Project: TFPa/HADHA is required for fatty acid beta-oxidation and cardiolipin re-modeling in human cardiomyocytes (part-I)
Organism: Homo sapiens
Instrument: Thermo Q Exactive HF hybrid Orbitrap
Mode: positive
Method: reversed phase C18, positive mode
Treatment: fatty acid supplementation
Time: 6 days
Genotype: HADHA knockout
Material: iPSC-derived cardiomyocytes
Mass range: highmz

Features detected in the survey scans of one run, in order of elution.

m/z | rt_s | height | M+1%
1998.3923 | 348 | 4.4e4 | -
1544.5793 | 348 | 3.9e4 | -
1495.0280 | 348 | 3.7e4 | -
1320.1174 | 349 | 2.6e5 | 92
1450.0578 | 349 | 2.3e5 | 89
1540.0769 | 349 | 1.6e5 | 94
1353.0507 | 349 | 1.3e5 | -
1598.1750 | 349 | 1.1e5 | -
1333.8339 | 349 | 9.9e4 | -
1563.0561 | 349 | 8.0e4 | -
1641.1155 | 349 | 7.9e4 | -
1472.0441 | 349 | 7.7e4 | 94
1551.0895 | 349 | 6.8e4 | -
1327.0715 | 349 | 5.1e4 | -
1942.3767 | 349 | 5.0e4 | -
1977.8775 | 349 | 4.6e4 | -
1950.3638 | 349 | 3.7e4 | -
1375.0378 | 349 | 5.7e4 | -
1352.0482 | 349 | 2.0e5 | -
1568.2310 | 349 | 1.3e5 | 90
1412.1447 | 349 | 9.7e4 | 92
1250.0381 | 349 | 8.9e4 | 75
1344.1177 | 349 | 8.7e4 | 96
1338.9757 | 349 | 8.3e4 | 104
1562.0610 | 349 | 7.4e4 | -
1326.0692 | 349 | 7.2e4 | -
1334.0949 | 349 | 6.8e4 | 66
1467.0814 | 349 | 6.6e4 | -
1354.0533 | 349 | 6.4e4 | -
1420.0782 | 349 | 6.3e4 | 95
1374.0349 | 349 | 6.1e4 | -
1334.8372 | 349 | 5.9e4 | -
1564.0578 | 349 | 5.7e4 | -
1475.0599 | 349 | 5.2e4 | -
1301.9429 | 349 | 4.4e4 | -
1585.0464 | 349 | 4.3e4 | -
1304.0872 | 349 | 4.3e4 | 85
1974.8681 | 349 | 4.0e4 | -
1951.3543 | 349 | 3.8e4 | -
1900.8693 | 349 | 3.7e4 | -
1228.0564 | 349 | 3.6e4 | 91
1346.1312 | 350 | 2.0e5 | 68
1370.1329 | 350 | 1.9e5 | 89
1417.0116 | 350 | 8.3e4 | 57
1919.8673 | 350 | 4.6e4 | -
1328.0831 | 350 | 4.5e4 | -
1963.3748 | 350 | 3.7e4 | -
1325.9036 | 350 | 2.4e5 | 91
1370.9593 | 350 | 1.9e5 | 96
1413.0027 | 350 | 1.1e5 | 90
1347.8826 | 350 | 1.1e5 | 109
1498.0616 | 350 | 7.6e4 | -
1527.2003 | 350 | 6.6e4 | -
1490.0521 | 350 | 6.0e4 | -
1306.0981 | 350 | 4.2e4 | -
1294.1020 | 350 | 4.0e4 | -
1422.0276 | 350 | 7.6e4 | 105
1444.0072 | 350 | 4.9e4 | -
1915.8533 | 350 | 3.7e4 | -
1566.0977 | 351 | 2.4e5 | 92
1400.0491 | 351 | 2.0e5 | 87
1588.0750 | 351 | 1.0e5 | 111
1485.1107 | 351 | 8.6e4 | -
1611.0680 | 351 | 5.2e4 | -
1470.0206 | 351 | 7.6e4 | -
1345.8333 | 351 | 3.4e5 | 81
1448.0444 | 351 | 2.7e5 | 109
1276.0533 | 351 | 2.3e5 | 97
1516.0699 | 351 | 2.2e5 | 109
1254.0709 | 351 | 1.7e5 | 74
1468.0806 | 351 | 1.4e5 | 88
1386.9726 | 351 | 1.1e5 | 96
1539.0463 | 351 | 9.0e4 | -
1464.1344 | 351 | 7.8e4 | -
1866.8487 | 351 | 7.7e4 | -
1799.8363 | 351 | 6.6e4 | 129
1905.8652 | 351 | 6.2e4 | -
1915.3687 | 351 | 4.8e4 | -
1832.8376 | 351 | 4.7e4 | 144
1364.9893 | 352 | 3.7e5 | 100
1446.0927 | 352 | 3.0e5 | 100
1448.1405 | 352 | 2.8e5 | 105
1613.1612 | 352 | 2.6e5 | 50
1460.5766 | 352 | 1.5e5 | 46
1436.0993 | 352 | 1.2e5 | 52
1848.3538 | 352 | 1.1e5 | 105
1471.1147 | 352 | 1.1e5 | -
1426.5623 | 352 | 1.1e5 | -
1883.3693 | 352 | 1.1e5 | -
1869.8671 | 352 | 1.1e5 | 118
1496.5764 | 352 | 1.1e5 | 86
1856.8537 | 352 | 1.0e5 | 130
1856.3583 | 352 | 9.1e4 | 145
1845.3587 | 352 | 8.8e4 | 123
1471.5680 | 352 | 8.3e4 | 105
1507.5745 | 352 | 8.0e4 | -
1822.3422 | 352 | 8.0e4 | -
1519.5906 | 352 | 7.7e4 | 66
1824.3453 | 352 | 7.6e4 | 111
1823.8446 | 352 | 7.2e4 | 117
1810.8378 | 352 | 7.1e4 | 144
1801.8394 | 352 | 6.8e4 | 145
1868.3645 | 352 | 6.8e4 | 160
1917.3735 | 352 | 6.6e4 | -
1319.8163 | 352 | 6.6e4 | 76
1843.8522 | 352 | 6.3e4 | 132
1928.8608 | 352 | 5.8e4 | -
1433.0145 | 352 | 5.6e4 | -
1902.8552 | 352 | 5.5e4 | -
1832.3502 | 352 | 5.1e4 | 132
1518.5818 | 352 | 4.4e4 | -
1836.8552 | 352 | 1.7e5 | 78
1837.3584 | 352 | 1.4e5 | 83
1451.5730 | 352 | 1.2e5 | 70
1485.5823 | 352 | 1.2e5 | 73
1499.0578 | 352 | 1.2e5 | -
1894.3717 | 352 | 9.8e4 | 105
1881.8675 | 352 | 9.5e4 | -
1791.3500 | 352 | 7.4e4 | 131
1604.1632 | 352 | 7.0e4 | 100
1506.5955 | 352 | 6.1e4 | -
1476.5760 | 353 | 1.8e5 | 59
1415.0011 | 353 | 1.4e5 | 111
1569.0978 | 353 | 9.9e4 | -
1522.5938 | 353 | 9.3e4 | 95
1607.1830 | 353 | 5.3e4 | -
1440.0743 | 353 | 5.0e4 | 135
1841.3688 | 353 | 2.8e5 | 114
1442.0988 | 353 | 2.5e5 | 90
1608.1983 | 353 | 2.3e5 | 95
1885.8710 | 353 | 2.2e5 | 128
1501.5927 | 353 | 2.1e5 | 63
1510.5887 | 353 | 2.0e5 | 44
1860.8613 | 353 | 1.9e5 | 130
1490.5987 | 353 | 1.7e5 | 57
1897.8777 | 353 | 1.7e5 | -
1849.8563 | 353 | 1.7e5 | 131
1381.0829 | 353 | 1.6e5 | 41
1465.5848 | 353 | 1.4e5 | 67
1856.3930 | 353 | 1.3e5 | -
1895.8746 | 353 | 1.3e5 | -
1499.6005 | 353 | 1.2e5 | 57
1908.8687 | 353 | 1.1e5 | 110
1323.8505 | 353 | 1.0e5 | 80
1535.5958 | 353 | 9.8e4 | -
1479.6086 | 353 | 8.9e4 | -
1920.3832 | 353 | 8.6e4 | -
1525.6091 | 353 | 8.0e4 | -
1489.5861 | 353 | 6.0e4 | -
1940.8699 | 353 | 4.9e4 | -
1551.5896 | 353 | 4.8e4 | -
1624.2257 | 354 | 2.9e5 | 121
1587.1499 | 354 | 2.6e5 | -
1650.2373 | 354 | 2.4e5 | 81
1551.1755 | 354 | 1.8e5 | 72
1454.3096 | 354 | 1.4e5 | 79
1460.1169 | 354 | 1.1e5 | -
1505.6158 | 354 | 1.0e5 | -
1555.2154 | 354 | 8.4e4 | -
1571.2443 | 354 | 3.3e5 | 101
1597.2594 | 354 | 1.8e5 | 85
1585.2215 | 354 | 7.6e4 | -
1353.8468 | 354 | 5.5e4 | -
1854.8703 | 355 | 1.9e5 | 63
1900.3811 | 355 | 1.9e5 | 123
1889.3852 | 355 | 1.8e5 | 132
1898.8723 | 355 | 1.2e5 | -
1468.1123 | 355 | 8.8e4 | 75
1546.5949 | 355 | 5.7e4 | -
1854.3625 | 355 | 1.8e5 | 96
1518.2680 | 355 | 9.1e4 | 115
1537.5992 | 355 | 7.1e4 | -
1890.8808 | 356 | 3.0e5 | 122
1489.1997 | 356 | 2.6e5 | -
1616.2029 | 356 | 1.7e5 | 116
1868.3856 | 356 | 1.6e5 | -
1932.3772 | 356 | 1.2e5 | -
1927.3851 | 356 | 9.6e4 | 136
1621.1579 | 356 | 9.4e4 | 68
1548.6012 | 356 | 5.5e4 | -
1513.5962 | 356 | 5.4e4 | -
1902.8795 | 356 | 3.1e5 | 94
1459.1136 | 356 | 3.1e5 | -
1586.1422 | 356 | 2.9e5 | -
1915.4021 | 356 | 2.6e5 | 80
1878.8695 | 356 | 2.3e5 | 145
1901.3826 | 356 | 2.3e5 | 95
1867.8777 | 356 | 2.0e5 | 74
1527.5969 | 356 | 2.0e5 | 78
1505.2149 | 356 | 2.0e5 | -
1922.3933 | 356 | 1.9e5 | -
1888.8787 | 356 | 1.8e5 | 81
1925.8960 | 356 | 1.8e5 | 89
1899.3808 | 356 | 1.8e5 | -
1351.8449 | 356 | 1.6e5 | 74
1518.6334 | 356 | 1.4e5 | 248
1329.8631 | 356 | 1.4e5 | 93
1514.5859 | 356 | 1.3e5 | 136
1539.6027 | 356 | 1.3e5 | 116
1503.6009 | 356 | 1.2e5 | 80
